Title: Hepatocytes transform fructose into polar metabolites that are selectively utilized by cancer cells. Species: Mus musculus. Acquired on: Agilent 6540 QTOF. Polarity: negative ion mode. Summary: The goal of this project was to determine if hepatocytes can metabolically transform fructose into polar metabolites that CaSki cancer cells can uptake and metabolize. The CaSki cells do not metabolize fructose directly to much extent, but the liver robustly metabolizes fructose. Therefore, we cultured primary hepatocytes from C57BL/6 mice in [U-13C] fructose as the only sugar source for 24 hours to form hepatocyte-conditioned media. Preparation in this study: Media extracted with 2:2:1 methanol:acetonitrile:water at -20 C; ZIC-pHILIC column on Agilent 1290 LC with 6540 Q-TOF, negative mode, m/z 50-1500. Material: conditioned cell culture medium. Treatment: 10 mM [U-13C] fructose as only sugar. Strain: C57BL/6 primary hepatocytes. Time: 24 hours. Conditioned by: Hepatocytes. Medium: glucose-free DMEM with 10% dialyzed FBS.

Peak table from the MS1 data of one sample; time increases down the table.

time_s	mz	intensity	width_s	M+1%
368	242.794	1.0e3	57	-
368	390.887	9.1e2	22	-
368	435.897	7.9e2	19	-
368	201.115	7.5e2	12	-
369	328.172	1.4e3	18	-
369	544.971	8.6e2	75	-
369	690.388	8.2e2	20	-
369	330.708	6.0e2	11	-
370	258.767	1.6e3	31	-
370	173.969	1.4e3	11	-
370	169.022	1.3e3	7	-
370	198.056	1.0e3	12	-
370	395.278	1.0e3	23	-
370	311.167	9.5e2	8	-
370	284.272	8.7e2	11	-
370	542.525	7.1e2	14	-
370	672.410	6.8e2	12	-
370	321.990	6.5e2	7	-
370	406.636	6.4e2	7	-
370	166.013	6.4e2	4	-
370	68.995	5.7e2	13	-
371	171.002	1.3e3	27	-
371	172.972	1.1e3	14	-
371	55.039	8.4e2	7	-
371	239.134	6.7e2	18	-
371	394.278	6.5e2	11	-
371	370.158	6.4e2	12	-
371	480.563	6.2e2	12	-
372	237.123	1.4e3	20	-
372	388.970	1.1e3	18	-
372	144.993	1.0e3	9	-
372	334.003	1.0e3	16	-
372	719.593	9.4e2	27	-
372	378.013	8.4e2	17	-
372	319.994	7.1e2	14	-
373	419.183	1.4e3	31	-
373	294.183	1.2e3	15	-
373	332.158	1.1e3	34	-
373	60.010	7.8e2	7	-
373	212.033	7.7e2	10	-
